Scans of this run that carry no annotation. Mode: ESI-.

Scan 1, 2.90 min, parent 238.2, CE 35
m/z (Th) = 130.3 131.4 133.2 169.2 173.4 177.4 190.2 191.2 193.3 197.2 199.5 200.6 208.3 209.3 217.3 238.3
rel_int = 0.14 0.05 0.05 0.05 0.05 0.14 0.12 0.05 0.41 0.16 1.00 0.05 0.08 0.53 0.25 0.24

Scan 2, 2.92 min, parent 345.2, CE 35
m/z (Th) = 118.4 126.0 171.5 174.4 176.0 196.6 206.6 220.3 222.2 229.8 238.5 239.4 256.3 264.6 280.3 284.5 298.4 300.2 301.0 304.5 316.2 324.5 326.5
rel_int = 0.14 0.05 1.00 0.05 0.20 0.32 0.07 0.05 0.05 0.07 0.35 0.08 0.05 0.09 0.11 0.26 0.27 0.07 0.04 0.48 0.05 0.45 0.21

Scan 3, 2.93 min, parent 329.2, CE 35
m/z (Th) = 112.2 146.4 164.1 166.3 174.4 216.5 224.7 236.2 240.5 242.0 248.4 268.2 268.6 280.4 282.7 284.5 288.4 300.3 308.5 310.5 313.5
rel_int = 0.79 0.22 0.06 0.24 0.28 0.42 0.52 0.18 0.79 0.12 0.73 0.21 0.39 0.21 0.33 0.28 1.00 0.19 0.96 0.31 0.33

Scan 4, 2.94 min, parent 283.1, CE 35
m/z (Th) = 108.3 110.4 128.4 138.2 153.0 174.2 176.9 178.4 180.3 194.4 198.2 214.5 216.7 218.5 222.3 234.8 238.6 242.4 262.3 267.4
rel_int = 0.10 0.11 0.10 0.11 0.10 0.10 0.37 0.39 0.18 0.38 0.24 0.27 0.28 0.57 0.35 0.37 0.34 0.99 1.00 0.10

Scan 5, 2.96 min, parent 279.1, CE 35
m/z (Th) = 110.5 152.1 154.3 168.1 170.3 180.6 190.3 192.4 194.2 194.6 197.6 208.2 210.4 214.6 218.7 230.5 232.2 232.7 238.3 258.3
rel_int = 0.06 0.08 0.24 0.06 0.08 0.11 0.08 0.09 0.06 0.05 0.06 0.06 0.15 0.47 0.08 0.05 1.00 0.13 0.38 0.41

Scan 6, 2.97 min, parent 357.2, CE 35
m/z (Th) = 120.4 130.3 170.3 178.6 192.5 204.6 208.5 214.4 230.2 266.6 274.4 276.5 296.3 298.4 308.2 310.6 312.5 316.0 316.5 336.4
rel_int = 0.22 0.05 0.11 0.10 0.11 0.45 0.08 0.55 0.15 0.05 0.29 0.27 0.18 0.14 0.04 0.08 0.07 0.27 1.00 0.93

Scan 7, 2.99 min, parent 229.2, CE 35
m/z (Th) = 108.3 123.9 124.5 140.3 142.6 148.5 160.1 160.9 166.4 168.6 170.4 180.4 180.9 182.1 182.7 184.4 188.3 188.9 208.5 210.4 229.4
rel_int = 0.21 0.05 0.24 0.16 0.35 0.27 0.05 0.17 0.52 0.71 0.16 0.40 0.13 0.05 0.55 0.31 0.91 0.07 1.00 0.49 0.16

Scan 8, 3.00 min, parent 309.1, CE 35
m/z (Th) = 128.5 135.3 176.4 180.2 182.3 192.2 200.4 204.3 206.2 208.4 216.0 220.5 224.4 228.2 236.5 240.4 242.3 244.2 248.4 264.5 268.4 288.4 309.3
rel_int = 0.04 0.67 0.05 0.04 0.08 0.06 0.09 1.00 0.04 0.05 0.07 0.14 0.39 0.09 0.06 0.06 0.06 0.20 0.18 0.14 0.22 0.29 0.08

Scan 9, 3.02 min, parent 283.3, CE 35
m/z (Th) = 118.3 130.4 132.3 158.2 175.0 178.4 180.2 194.4 195.2 196.7 198.3 214.5 216.3 218.3 222.3 223.9 238.3 242.4 244.3 254.2 261.9 262.4 262.9 264.5
rel_int = 0.18 0.13 0.46 0.18 0.05 0.72 0.05 0.31 0.13 0.14 0.92 0.45 0.59 0.38 0.62 0.05 0.09 1.00 0.15 0.28 0.22 0.62 0.21 0.32

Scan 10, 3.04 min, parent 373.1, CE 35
m/z (Th) = 154.3 168.3 184.9 194.0 204.6 216.3 221.2 224.5 228.3 248.4 252.3 264.5 267.8 272.4 276.8 284.6 286.3 288.5 292.3 304.0 306.6 308.4 310.2 312.5 324.6 325.7 328.3 332.4 334.4 344.3 352.4 354.3
rel_int = 0.12 0.14 0.09 0.05 0.13 0.09 0.06 0.17 0.53 0.56 0.08 0.11 0.06 0.24 0.06 0.12 0.05 0.12 0.17 0.05 0.17 0.46 0.11 0.82 0.13 0.17 0.20 1.00 0.14 0.08 0.97 0.81

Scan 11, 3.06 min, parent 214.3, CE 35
m/z (Th) = 155.3 156.5
rel_int = 1.00 0.11

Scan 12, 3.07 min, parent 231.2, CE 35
m/z (Th) = 122.5 124.7 129.1 130.2 143.4 144.4 146.4 156.1 162.5 166.4 168.7 170.1 182.3 184.4 186.0 186.7 190.5 202.2 210.5 212.3 231.6
rel_int = 0.09 0.11 0.15 0.28 0.07 0.07 0.11 0.18 0.05 0.30 0.17 0.04 0.24 1.00 0.20 0.12 0.26 0.05 0.78 0.10 0.26

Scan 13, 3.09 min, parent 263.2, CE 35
m/z (Th) = 126.2 130.4 132.6 138.3 144.4 152.2 156.6 160.7 174.3 176.1 178.3 182.5 183.0 190.2 194.3 198.4 199.4 202.1 202.9 214.2 215.0 218.6 222.3 242.3 244.1
rel_int = 0.06 0.10 0.08 0.07 0.05 0.05 0.07 0.09 0.19 0.08 0.10 0.05 0.10 0.10 0.42 0.36 0.09 0.09 0.22 0.07 0.15 0.28 0.60 1.00 0.13

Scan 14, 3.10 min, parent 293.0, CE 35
m/z (Th) = 112.2 164.4 176.3 180.4 182.2 188.2 191.2 192.3 192.7 205.0 208.2 224.3 228.7 232.3 235.6 244.5 248.6 252.7 272.3 274.2 275.4
rel_int = 0.07 0.05 0.25 0.05 0.06 0.14 0.05 0.19 0.10 0.10 0.16 0.08 0.04 0.38 0.19 0.05 0.11 0.10 0.37 1.00 0.11

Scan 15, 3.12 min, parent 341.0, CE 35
m/z (Th) = 172.2 180.2 192.2 204.2 208.6 212.2 214.8 216.3 218.4 228.5 232.3 234.6 236.4 238.1 240.3 250.1 252.2 254.2 256.3 266.4 280.5 294.4 295.8 300.4 302.3 312.5 320.4 321.7 322.5
rel_int = 0.09 0.15 0.13 0.04 0.17 0.20 0.08 0.58 0.14 0.16 0.19 0.11 0.80 0.07 0.14 0.13 0.14 0.19 0.41 0.13 0.36 0.31 0.05 0.78 0.07 0.31 1.00 0.14 0.12

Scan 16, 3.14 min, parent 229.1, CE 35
m/z (Th) = 116.4 124.3 136.1 156.3 164.3 166.6 168.1 180.0 180.6 181.5 182.2 188.4 189.4 208.4 210.6 229.5
rel_int = 0.06 0.20 0.09 0.15 0.19 1.00 0.19 0.06 0.26 0.06 0.18 0.47 0.35 0.76 0.33 0.07

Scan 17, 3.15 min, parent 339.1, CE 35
m/z (Th) = 112.3 162.4 164.4 170.1 186.2 194.3 206.5 210.3 214.5 218.4 230.7 232.3 234.2 248.4 250.2 254.4 258.6 270.3 270.7 276.3 278.1 298.3 299.6 302.1 318.4 320.2
rel_int = 0.11 0.68 0.19 0.07 0.26 0.15 0.08 0.05 0.36 0.09 0.14 0.23 0.27 0.18 0.18 0.17 0.10 0.05 0.07 0.21 0.09 1.00 0.11 0.15 0.75 0.25

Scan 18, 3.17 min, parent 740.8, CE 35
m/z (Th) = 304.6 316.3 322.4 400.4 402.3 410.4 412.2 434.5 438.4 442.4 450.3 454.5 460.7 470.4 472.9 488.3 492.6 496.3 505.7 514.4 516.5 524.6 528.5 532.4 536.5 546.6 556.5 576.6 592.6 602.5 680.6 700.8 702.7 720.6 722.7 740.6
rel_int = 0.13 0.14 0.18 0.13 0.14 0.13 0.16 0.12 0.16 0.16 0.13 0.14 0.13 0.20 0.17 0.27 0.12 0.16 0.24 0.14 0.13 0.19 0.13 0.12 0.18 0.15 0.15 0.15 0.14 0.20 0.21 0.16 0.14 0.14 0.22 1.00

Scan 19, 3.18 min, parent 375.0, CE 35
m/z (Th) = 112.1 128.2 178.7 202.3 204.6 210.4 214.3 220.2 242.5 248.1 250.5 260.1 266.3 268.2 270.1 270.6 294.5 306.2 310.5 314.4 316.7 326.4 328.5 334.3 335.4 336.4 354.5 356.5
rel_int = 0.07 0.08 0.15 0.05 0.06 0.27 0.15 0.05 0.15 0.07 0.34 0.18 0.19 0.04 0.05 0.13 0.17 0.05 0.15 0.62 0.05 0.08 0.36 0.64 0.20 0.20 1.00 0.40

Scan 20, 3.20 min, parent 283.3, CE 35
m/z (Th) = 130.2 151.7 160.3 166.4 170.4 178.4 194.7 195.3 201.2 214.4 216.4 218.2 220.4 222.2 223.0 235.0 238.3 242.2 262.4 264.5 283.4
rel_int = 0.07 0.06 0.12 0.06 0.06 0.35 0.18 0.08 0.16 0.21 0.26 0.10 0.18 0.22 0.09 0.06 0.19 0.23 1.00 0.32 0.42

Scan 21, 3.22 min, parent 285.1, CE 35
m/z (Th) = 154.8 160.4 172.6 176.1 180.2 182.2 192.1 194.4 196.6 198.0 198.6 200.7 202.3 212.5 216.3 217.1 219.9 220.5 222.7 224.5 236.4 238.3 244.3 256.0 264.5 266.4 285.3
rel_int = 0.08 0.28 0.11 0.08 0.28 0.06 0.12 0.19 0.14 0.09 0.12 0.17 0.41 0.12 0.37 0.17 0.16 0.21 0.14 0.15 1.00 0.06 0.75 0.12 0.59 0.12 0.21

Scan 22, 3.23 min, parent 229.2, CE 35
m/z (Th) = 112.3 124.3 138.4 142.4 160.4 161.1 164.3 166.4 170.5 180.3 182.3 184.5 188.3 189.0 208.4 210.4
rel_int = 0.18 0.13 0.13 0.48 0.17 0.15 0.48 0.19 0.19 0.94 0.39 0.63 0.30 0.17 1.00 0.08

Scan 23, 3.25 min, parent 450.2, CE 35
m/z (Th) = 171.5 192.4 212.3 252.6 276.4 301.8 305.6 317.4 329.4 345.6 369.5 389.3 409.4 429.4
rel_int = 0.14 1.00 0.09 0.20 0.09 0.06 0.08 0.05 0.06 0.06 0.18 0.05 0.12 0.08

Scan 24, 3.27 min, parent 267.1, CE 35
m/z (Th) = 116.4 130.4 136.2 142.8 150.2 150.9 154.5 158.3 162.4 163.5 176.4 178.3 182.5 182.9 198.4 206.2 216.5 220.9 222.4 226.5 238.1 238.6 246.5 267.2
rel_int = 0.22 0.13 0.11 0.09 0.13 0.12 0.18 0.39 0.27 0.13 0.15 0.14 0.20 0.07 0.24 0.32 0.41 0.12 0.35 0.35 0.06 0.31 1.00 0.05

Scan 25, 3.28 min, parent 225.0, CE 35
m/z (Th) = 116.3 120.3 136.4 140.2 141.0 142.0 148.2 152.4 155.4 156.3 158.4 160.5 161.1 164.2 176.5 180.3 181.0 184.4 196.5 204.4 206.5
rel_int = 0.09 0.09 0.18 0.16 0.06 0.06 0.04 0.07 0.12 0.22 0.17 0.09 0.06 0.18 0.16 0.12 0.04 0.23 0.06 1.00 0.23

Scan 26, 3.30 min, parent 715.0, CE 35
m/z (Th) = 304.5 318.5 332.4 344.6 348.5 362.5 370.5 402.5 404.3 406.5 414.3 420.4 424.4 432.4 454.3 458.3 462.4 466.4 470.4 486.6 490.4 492.5 510.5 530.4 548.6 550.6 568.7 570.6 586.5 590.7 594.5 614.6 674.7 694.7 696.7 714.6
rel_int = 0.30 0.28 0.23 0.45 0.32 0.17 0.17 0.20 0.21 0.31 0.21 0.18 0.17 0.23 0.24 0.26 0.40 0.32 0.28 0.35 0.26 0.23 0.48 0.43 0.21 0.20 0.30 0.23 0.26 0.35 0.23 0.38 0.40 0.43 0.18 1.00

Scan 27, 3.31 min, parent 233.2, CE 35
m/z (Th) = 144.7 166.3 186.6 192.1 192.7 214.2
rel_int = 0.13 0.11 0.25 0.05 0.08 1.00

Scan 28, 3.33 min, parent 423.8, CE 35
m/z (Th) = 122.6 144.3 146.4 162.2 166.4 168.7 171.5 172.4 206.4 213.3 214.2 250.3 254.4 255.1 293.5 299.5 303.5 304.1 319.3 320.1 321.3 323.4 339.4 343.5 355.4 358.7 359.4 363.5 369.4 379.4 383.5 387.5 403.3
rel_int = 0.27 0.31 0.54 0.04 0.25 0.09 0.11 0.04 0.04 0.26 0.28 0.24 0.05 0.08 0.19 1.00 0.20 0.09 0.27 0.10 0.30 0.14 0.13 0.24 0.09 0.04 0.37 0.66 0.27 0.11 0.17 0.29 0.32

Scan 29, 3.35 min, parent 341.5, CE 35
m/z (Th) = 168.4 186.7 192.3 192.8 205.2 210.1 211.7 213.5 216.3 217.2 232.2 236.2 238.4 239.3 252.1 256.3 257.1 273.0 278.9 280.4 281.5 297.3 300.3 300.6 301.3 301.7 304.3 305.0 320.4 321.4 322.4 323.5 325.8 341.5
rel_int = 0.08 0.14 0.06 0.03 0.02 0.02 0.08 0.10 0.10 0.13 0.25 0.17 0.15 0.04 0.02 0.10 0.02 0.04 0.09 0.15 0.09 0.06 0.10 0.07 0.04 0.10 0.02 0.03 0.03 0.36 0.07 0.07 0.04 1.00

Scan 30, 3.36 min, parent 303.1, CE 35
m/z (Th) = 120.3 122.3 128.2 154.3 170.3 170.8 174.5 176.3 196.4 198.3 214.4 216.2 220.0 222.3 238.4 242.3 256.4 262.4 275.8 282.2 282.6 284.5
rel_int = 0.09 0.09 0.20 0.65 0.19 0.06 0.41 0.09 1.00 0.96 0.32 0.66 0.14 0.30 0.28 0.57 0.34 0.37 0.14 0.15 0.47 0.11

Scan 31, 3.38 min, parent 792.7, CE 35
m/z (Th) = 318.3 342.5 346.3 352.9 362.4 376.3 384.6 390.4 396.5 418.4 424.5 428.4 438.5 448.4 458.5 474.2 484.6 488.5 496.5 500.4 508.7 510.3 524.6 532.6 538.4 544.5 546.6 568.5 588.6 600.6 602.6 652.8 712.7 724.5 774.6 792.8
rel_int = 0.49 0.27 0.57 0.57 0.24 0.32 0.11 0.16 0.35 0.11 0.16 0.24 0.41 0.22 0.11 0.49 0.43 0.62 0.16 0.32 0.22 0.68 0.19 0.14 0.38 0.27 0.24 0.49 0.68 0.16 0.14 0.11 0.49 0.11 0.43 1.00

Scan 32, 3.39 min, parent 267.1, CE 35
m/z (Th) = 128.3 150.1 162.3 164.6 168.5 170.3 177.9 178.9 180.3 182.2 183.1 198.5 202.3 206.4 216.5 218.5 222.3 226.4 228.3 230.0 246.6 248.4
rel_int = 0.13 0.61 0.62 0.67 0.13 0.18 0.17 0.06 0.27 0.36 0.07 0.43 0.62 0.34 0.40 0.11 0.22 0.94 0.46 0.06 1.00 0.27

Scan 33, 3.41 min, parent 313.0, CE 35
m/z (Th) = 138.2 140.2 148.0 178.6 180.4 184.4 188.3 204.1 208.4 212.3 224.4 226.4 228.1 228.5 232.5 234.3 240.3 244.4 252.1 266.3 268.5 272.4 274.2 276.3 284.3 292.3 294.4
rel_int = 0.25 0.10 0.04 0.37 0.27 0.59 0.45 0.13 0.74 0.22 0.63 0.44 0.06 0.49 0.36 0.05 0.05 0.19 0.15 0.27 0.34 0.75 0.09 0.86 0.09 1.00 0.59

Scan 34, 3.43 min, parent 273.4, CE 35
m/z (Th) = 128.2 142.4 148.2 160.2 162.2 164.3 168.0 168.5 169.1 170.6 184.6 186.8 188.4 189.1 190.6 200.2 204.4 209.2 226.6 228.3 232.3 244.5 252.4 273.2
rel_int = 0.19 0.21 0.41 0.47 0.06 0.16 0.15 0.41 0.11 0.75 0.23 0.15 0.33 0.26 0.39 0.08 0.34 0.10 0.15 0.07 1.00 0.28 0.86 0.36

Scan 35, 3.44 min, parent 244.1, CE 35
m/z (Th) = 116.1 135.7 137.3 139.2 155.4 170.5 171.4 179.2 179.6 180.3 181.5 183.0 195.1 197.6 198.3 199.2 203.4 215.4 223.4 244.2
rel_int = 0.18 0.72 0.09 0.12 0.18 0.12 0.31 0.06 0.28 0.08 0.35 0.32 0.05 0.95 0.65 0.42 0.42 0.09 0.60 1.00

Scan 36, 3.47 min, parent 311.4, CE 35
m/z (Th) = 112.3 137.5 138.1 155.1 168.6 178.1 183.2 186.2 204.5 205.2 207.1 208.8 214.2 222.2 226.4 228.8 230.3 247.3 250.4 270.4 274.4 275.2 290.3 290.8 292.5 293.3 294.0 311.5
rel_int = 0.09 0.13 0.15 0.07 0.15 0.03 0.48 0.04 0.13 0.04 0.04 0.04 0.06 0.14 0.13 0.05 0.11 0.07 0.17 0.23 0.08 0.55 0.19 0.04 0.34 0.27 0.03 1.00

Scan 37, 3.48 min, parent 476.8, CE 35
m/z (Th) = 204.4 216.5 224.4 252.1 300.4 302.3 304.3 306.4 308.2 310.3 312.4 314.4 316.6 328.4 330.5 332.4 334.4 340.4 344.6 350.5 352.4 356.4 368.5 372.3 376.4 388.5 390.4 392.4 396.4 408.2 412.3 416.5 436.5 456.4 458.2 476.5
rel_int = 0.06 0.08 0.07 0.05 0.11 0.13 0.09 0.07 0.13 0.05 0.31 0.06 0.13 0.06 0.09 0.22 0.07 0.06 0.08 0.13 0.23 0.10 0.14 0.13 0.21 0.06 0.08 0.12 0.17 0.14 0.08 0.36 0.22 0.45 0.09 1.00

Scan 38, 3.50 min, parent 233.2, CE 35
m/z (Th) = 116.4 166.5 186.4 192.4 212.5 214.2
rel_int = 0.10 0.10 0.10 0.08 0.13 1.00

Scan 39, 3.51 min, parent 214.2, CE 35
m/z (Th) = 155.4 156.0 157.1 214.5
rel_int = 1.00 0.23 0.09 0.38

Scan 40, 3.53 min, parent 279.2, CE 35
m/z (Th) = 118.3 146.3 154.2 170.4 174.5 192.5 194.3 208.4 210.2 214.3 218.4 222.3 228.9 230.3 231.4 232.3 233.1 234.2 234.8 238.4 240.5 258.3 259.1 260.2
rel_int = 0.10 0.21 0.06 0.28 0.23 0.32 0.12 0.08 0.17 0.40 0.12 0.14 0.08 0.23 0.08 1.00 0.09 0.10 0.04 0.20 0.13 0.30 0.17 0.08

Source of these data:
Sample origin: Mus musculus
Instrument: ABI Sciex 5500 QTrap
Study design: Lipidomics of mouse embryonic lenses at E18.5 comparing Gpx4 knockout with wild type to test how GPX4 loss affects phospholipids and oxidized phospholipids. Four pooled lens samples per genotype were each acquired with three scan types.
Genotype: wild type
Time: embryonic day 18.5
Material: embryonic eye lens
Method: EMS with IDA, negative mode, C18
Run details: chromatography: Reversed phase; Thermo Accucore C18 (100 x 4.6mm, 2um)
Data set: Deficiency in glutathione peroxidase 4 (GPX4) results in abnormal lens development and newborn cataract
